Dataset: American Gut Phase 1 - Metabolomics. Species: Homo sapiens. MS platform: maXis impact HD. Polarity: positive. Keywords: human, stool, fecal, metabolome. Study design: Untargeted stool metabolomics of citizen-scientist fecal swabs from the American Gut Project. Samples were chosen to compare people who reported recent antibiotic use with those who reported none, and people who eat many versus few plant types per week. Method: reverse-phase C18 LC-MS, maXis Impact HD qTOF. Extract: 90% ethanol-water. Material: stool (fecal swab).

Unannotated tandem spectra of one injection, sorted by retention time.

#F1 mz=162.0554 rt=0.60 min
mass/charge, Abundance
83.9773, 96
106.0701, 68
116.0472, 62
129.0570, 107
133.0699, 79
134.0382, 62
139.9861, 56
148.0256, 93
162.0572, 1000

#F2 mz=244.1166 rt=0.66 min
mass/charge, Abundance
120.0821, 430
131.0507, 83
149.0615, 88
166.0852, 245
173.0004, 85
184.1046, 91
191.0866, 128
199.0346, 85
217.0390, 97
244.1161, 1000

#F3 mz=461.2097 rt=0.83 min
mass/charge, Abundance
141.1019, 47
182.9797, 61
224.0862, 72
242.1003, 1000
243.0947, 79
253.0667, 192
276.0757, 95
359.2711, 66
417.0286, 51
427.0375, 41

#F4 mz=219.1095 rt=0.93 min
mass/charge, Abundance
90.0555, 577
93.0689, 88
151.0289, 88
174.0272, 93
184.1038, 123
193.0115, 83
193.0631, 123
202.1057, 266
217.1065, 1000
219.1102, 636

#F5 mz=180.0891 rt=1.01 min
mass/charge, Abundance
121.0770, 58
126.9674, 69
133.0303, 92
136.0427, 75
151.0198, 111
151.9090, 83
161.1003, 94
163.1023, 72
170.9647, 47
180.0897, 1000

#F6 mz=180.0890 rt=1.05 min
mass/charge, Abundance
87.0405, 60
100.9988, 64
103.0353, 77
117.0534, 362
119.0714, 154
124.0638, 104
129.0260, 60
136.0535, 77
165.0648, 107
180.0871, 1000

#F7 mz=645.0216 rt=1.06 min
mass/charge, Abundance
373.9781, 417
378.0424, 800
492.1347, 400
492.8759, 400
526.8859, 667
555.8802, 533
588.0568, 650
602.0234, 433
641.2593, 400
645.0155, 1000

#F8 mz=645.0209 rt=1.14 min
mass/charge, Abundance
168.0730, 750
245.0565, 972
342.1248, 667
391.7776, 778
455.0189, 667
524.4991, 722
531.9434, 778
552.1035, 1000
594.0810, 694
607.6703, 694

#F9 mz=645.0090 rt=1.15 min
mass/charge, Abundance
244.9970, 641
377.8574, 769
408.1256, 1000
424.9690, 666
454.1320, 1000
495.9874, 743
522.8989, 436
535.9386, 666
555.7910, 743
643.2765, 513

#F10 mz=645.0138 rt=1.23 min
mass/charge, Abundance
203.0607, 440
315.0809, 310
394.9090, 260
435.9132, 260
466.8770, 360
530.9683, 260
547.0042, 360
587.0115, 260
625.7246, 290
645.0193, 1000

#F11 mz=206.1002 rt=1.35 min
mass/charge, Abundance
107.0924, 73
118.0661, 197
136.9652, 58
142.0620, 84
145.0795, 53
146.0602, 288
148.0628, 55
159.0951, 234
188.0705, 1000
189.0735, 184

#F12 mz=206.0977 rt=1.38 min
mass/charge, Abundance
118.0667, 120
132.0799, 73
143.0660, 61
144.0785, 97
146.0599, 388
147.0600, 37
159.0934, 55
170.0595, 61
188.0697, 1000
189.0765, 133

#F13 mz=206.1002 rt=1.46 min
mass/charge, Abundance
117.0630, 37
118.0677, 59
132.0812, 40
143.0755, 34
144.0804, 106
146.0605, 247
159.0899, 43
170.0577, 47
188.0712, 1000
189.0730, 92

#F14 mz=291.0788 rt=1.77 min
mass/charge, Abundance
136.0781, 58
147.1164, 55
162.0936, 59
177.0511, 68
195.0565, 79
221.0707, 67
231.0854, 82
251.0805, 94
260.0679, 58
289.0920, 1000

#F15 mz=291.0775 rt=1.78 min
mass/charge, Abundance
115.0076, 31
133.0173, 49
177.0308, 37
189.0449, 46
228.0682, 34
265.0940, 70
289.0341, 31
289.0900, 1000
291.0783, 491

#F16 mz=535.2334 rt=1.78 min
mass/charge, Abundance
261.1296, 173
297.0917, 1000
298.0949, 128
299.1022, 40

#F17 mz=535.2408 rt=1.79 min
mass/charge, Abundance
91.9947, 33
261.1299, 156
297.0923, 1000
298.0968, 176
299.0984, 43
401.0722, 36
453.5346, 34

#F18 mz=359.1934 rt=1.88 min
mass/charge, Abundance
131.0864, 114
132.1355, 134
163.0733, 111
203.1106, 121
213.0128, 114
249.1757, 166
255.1075, 153
267.1847, 319
268.1818, 166
359.1908, 1000

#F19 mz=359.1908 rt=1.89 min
mass/charge, Abundance
182.0997, 90
223.1505, 90
243.1311, 106
295.1799, 68
313.1870, 106
330.0938, 85
339.9901, 68
340.1649, 68
357.1702, 80
359.1914, 1000

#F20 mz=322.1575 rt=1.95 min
mass/charge, Abundance
133.0860, 42
135.1196, 43
136.9906, 50
303.1428, 1000
304.1436, 112
305.1706, 40
306.1433, 39
307.0800, 47
320.1501, 50
322.1570, 257

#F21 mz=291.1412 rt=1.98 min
mass/charge, Abundance
114.0549, 121
171.1363, 56
179.9860, 82
227.1091, 77
241.1560, 82
259.1136, 418
264.9314, 56
268.0638, 69
273.1270, 84
291.1419, 1000

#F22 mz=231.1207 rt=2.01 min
mass/charge, Abundance
119.0873, 91
130.0557, 117
185.1052, 82
186.0926, 110
201.0167, 85
202.9479, 91
210.1120, 107
212.2007, 104
216.1022, 91
231.1178, 1000

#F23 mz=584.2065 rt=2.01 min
mass/charge, Abundance
147.0577, 147
155.0879, 147
177.0279, 157
284.9947, 122
325.1029, 570
437.1702, 110
454.1213, 198
455.1422, 107
461.1095, 113
584.2016, 1000

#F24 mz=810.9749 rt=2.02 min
mass/charge, Abundance
128.0749, 169
138.0561, 517
170.0816, 620
188.0918, 1000
204.0901, 177
218.0686, 211
387.1402, 169
421.1446, 189
608.2275, 264
609.2345, 251

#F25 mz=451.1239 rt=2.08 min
mass/charge, Abundance
158.0827, 79
214.1247, 70
225.1180, 87
273.1530, 72
324.9923, 79
433.1216, 89
448.1031, 111
449.1444, 87
449.1897, 137
451.1264, 1000

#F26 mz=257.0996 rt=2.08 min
mass/charge, Abundance
86.0940, 115
87.0408, 93
93.0710, 102
99.9861, 93
127.0737, 121
202.9916, 105
217.0710, 105
245.0772, 102
252.9010, 128
257.0999, 1000

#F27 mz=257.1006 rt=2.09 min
mass/charge, Abundance
159.0818, 61
186.0773, 68
196.0949, 129
203.0477, 80
211.1067, 78
211.1817, 65
234.0873, 68
236.9771, 72
239.1467, 104
257.0980, 1000

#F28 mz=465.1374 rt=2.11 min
mass/charge, Abundance
239.0921, 117
301.1437, 114
347.0461, 105
365.2484, 117
403.1615, 144
423.4896, 96
426.1573, 87
433.0766, 114
449.1742, 117
465.1409, 1000

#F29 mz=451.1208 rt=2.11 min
mass/charge, Abundance
188.0756, 96
201.1158, 131
319.9879, 91
331.1767, 267
332.2149, 93
387.9425, 88
417.8409, 91
449.1465, 98
449.1768, 121
451.1204, 1000

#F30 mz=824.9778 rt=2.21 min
mass/charge, Abundance
128.0721, 673
138.0555, 240
150.0585, 214
170.0810, 714
188.0918, 1000
218.0678, 333
405.1491, 240
421.1444, 194
608.2247, 200
650.2423, 206
